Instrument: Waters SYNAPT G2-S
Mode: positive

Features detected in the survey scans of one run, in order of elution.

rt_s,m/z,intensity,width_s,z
1401,224.128,2.7e2,44,-
1401,447.809,2.7e2,80,-
1401,310.870,2.6e2,139,-
1401,153.910,2.2e2,31,-
1401,312.869,1.4e2,48,-
1405,251.906,3.1e2,36,-
1405,291.862,3.1e2,36,-
1405,264.858,2.8e2,69,-
1405,244.909,2.6e2,136,-
1405,304.890,2.5e2,72,-
1405,381.820,2.1e2,80,-
1405,389.808,2.1e2,64,-
1405,194.934,1.9e2,36,-
1405,149.927,1.7e2,56,-
1405,384.855,1.4e2,35,-
1409,319.859,4.0e2,36,-
1409,251.902,3.6e2,64,-
1409,484.763,2.5e2,59,-
1409,325.834,2.4e2,44,-
1409,462.775,2.3e2,43,-
1409,421.778,1.8e2,39,-
1413,140.960,8.2e2,72,-
1413,273.887,3.7e2,43,-
1413,424.790,2.6e2,39,-
1413,379.790,2.5e2,35,-
1413,386.838,2.1e2,36,-
1413,236.905,2.0e2,56,-
1413,320.861,1.8e2,84,-
1413,283.887,1.6e2,23,-
1416,240.883,9.6e2,56,-
1416,335.866,6.7e2,43,-
1416,282.905,6.5e2,36,-
1416,367.801,4.5e2,48,-
1416,227.884,4.3e2,95,-
1416,152.980,3.9e2,120,-
1416,281.860,3.1e2,69,-
1416,169.907,2.4e2,28,-
1416,242.924,2.4e2,139,-
1416,194.938,2.1e2,36,-
1421,347.819,5.4e2,51,-
1421,350.824,3.3e2,44,-
1421,312.838,2.7e2,36,-
1421,388.847,2.5e2,28,-
1424,309.864,6.8e2,48,-
1424,236.939,5.3e2,112,-
1424,194.909,4.4e2,67,-
1424,362.929,3.8e2,36,-
1424,246.889,3.8e2,123,-
1424,280.869,3.7e2,67,-
1424,276.904,2.9e2,28,-
1424,202.928,2.4e2,36,-
1424,467.789,2.0e2,36,-
1424,317.819,1.8e2,16,-
1429,363.864,5.7e2,135,-
1429,396.792,4.7e2,33,-
1429,223.909,3.1e2,35,-
1429,323.830,2.7e2,59,-
1429,251.908,2.6e2,64,-
1429,457.771,2.2e2,36,-
1429,196.888,1.6e2,36,-
1433,269.908,6.3e2,115,-
1433,385.850,5.3e2,39,-
1433,375.852,4.0e2,28,-
1433,230.928,2.3e2,41,-
1433,168.918,2.2e2,61,-
1433,397.835,2.0e2,67,-
1433,387.839,1.7e2,35,-
1433,287.882,1.4e2,33,-
1437,286.921,5.8e2,20,-
1437,314.875,4.2e2,48,-
1437,319.853,3.8e2,16,-
1437,177.902,3.0e2,36,-
1437,339.840,2.8e2,36,-
1437,324.828,2.7e2,31,-
1437,411.757,2.3e2,51,-
1437,412.765,1.8e2,48,-
1437,210.932,1.7e2,24,-
1441,390.814,2.1e2,39,-
1441,429.803,1.9e2,43,-
1444,301.850,7.8e2,28,-
1444,379.823,4.6e2,43,-
1444,263.868,3.5e2,28,-
1444,149.927,2.6e2,44,-
1444,375.845,2.5e2,20,-
1444,332.948,2.4e2,52,-
1444,200.926,2.4e2,84,-
1444,360.891,2.2e2,36,-
1444,400.807,1.7e2,48,-
1444,490.778,1.1e2,28,-
1449,247.885,3.6e2,71,-
1449,468.759,3.4e2,36,-
1449,186.921,3.4e2,128,-
1449,280.905,3.1e2,59,-
1449,347.812,2.9e2,52,-
1449,395.795,2.5e2,28,-
1449,492.776,2.5e2,64,-
1449,202.895,2.3e2,36,-
1449,259.880,2.2e2,20,-
1449,464.776,2.0e2,23,-
1452,329.842,6.5e2,59,-
1452,350.894,4.2e2,21,-
1452,273.890,3.8e2,56,-
1452,291.860,3.0e2,21,-
1452,252.876,2.8e2,76,-
1452,401.798,2.6e2,31,-
1452,186.900,2.4e2,116,-
1452,251.867,2.1e2,28,-
1452,224.129,2.1e2,33,-
1452,524.742,1.9e2,28,-
1452,161.095,1.4e2,36,-
1452,383.846,1.4e2,33,-
1457,285.881,1.4e3,167,-
1457,379.815,2.5e2,35,-
1457,302.887,2.2e2,112,-
1457,206.948,2.0e2,35,-
1457,179.063,1.9e2,16,-
1457,263.885,1.8e2,39,-
1457,256.926,1.6e2,24,-
1460,234.905,3.4e2,31,-
1460,334.823,2.5e2,48,-
1460,364.858,2.4e2,36,-
1460,165.912,2.0e2,48,-
1465,262.861,8.1e2,156,-
1465,407.821,7.7e2,92,-
1465,218.937,5.0e2,20,-
1465,260.886,2.8e2,43,-
1465,232.889,2.7e2,35,-
1465,355.803,2.2e2,28,-
1465,196.893,1.4e2,31,-
1469,439.787,2.4e2,44,-
1469,411.765,2.0e2,39,-
1469,409.785,1.7e2,20,-
1469,243.879,1.7e2,44,-
1472,206.901,3.5e2,100,-
1472,291.857,2.7e2,20,-
1472,394.786,2.2e2,20,-
1472,250.914,2.0e2,20,-
1477,191.931,3.3e2,36,-
1477,253.910,2.5e2,44,-
1477,401.770,2.2e2,79,-
1480,281.099,3.7e2,44,-
1480,252.910,1.6e2,28,-
